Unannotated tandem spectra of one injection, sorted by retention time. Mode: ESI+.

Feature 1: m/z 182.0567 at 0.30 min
strong (>30%): 182.056
medium (5-30%): 109.027 119.050 136.073 164.040 165.050 180.076
weak (<5%): 100.008 121.012 146.166

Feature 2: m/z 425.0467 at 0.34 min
strong (>30%): 425.045
medium (5-30%): 128.067 177.058 210.057 215.016 229.052 301.081 327.003 349.029 423.128

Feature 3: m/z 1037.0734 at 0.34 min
strong (>30%): 116.070
medium (5-30%): 117.073 381.070 922.012 923.014
weak (<5%): 365.107

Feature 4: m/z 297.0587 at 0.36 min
strong (>30%): 105.031
medium (5-30%): 75.039 116.066 144.096 150.089 168.099 182.994 190.961 218.985 277.086

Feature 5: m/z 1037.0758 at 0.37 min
strong (>30%): 116.070 922.014
medium (5-30%): 117.072

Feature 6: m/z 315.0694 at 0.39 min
strong (>30%): 105.033 121.064
medium (5-30%): 106.038 123.044 129.016 177.063 190.954 233.028 297.054 315.071

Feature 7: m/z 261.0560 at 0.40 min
strong (>30%): 261.056
medium (5-30%): 81.068 83.049 98.982 145.040 157.011 177.962 178.065 192.979 243.049

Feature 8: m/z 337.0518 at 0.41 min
strong (>30%): 337.055
medium (5-30%): 127.016 128.988 145.048 175.059 178.067 205.036 212.969 232.961 290.078

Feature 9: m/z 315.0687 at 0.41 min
strong (>30%): 105.032
medium (5-30%): 121.064 123.038 147.028 150.087 168.099 233.032 315.072
weak (<5%): 150.061 218.964

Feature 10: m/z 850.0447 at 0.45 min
strong (>30%): 808.003
medium (5-30%): 175.991 185.949 194.974 246.913 319.932 563.981 675.985 809.003 850.044

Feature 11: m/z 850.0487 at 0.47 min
strong (>30%): 808.000
medium (5-30%): 175.984 212.906 245.932 365.115 431.934 675.965 809.003 809.996 850.053

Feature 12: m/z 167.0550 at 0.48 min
strong (>30%): 120.082 150.091 167.053
medium (5-30%): 102.968 121.082 135.065 138.057 149.041 151.097 152.017

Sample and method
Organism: Citrus sinensis
Instrument: maXis 4G
This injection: material: leaf; extract: ethanol (100%)
Study: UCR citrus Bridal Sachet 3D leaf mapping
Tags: citrus, orange, HLB, greening, leaf
Accession: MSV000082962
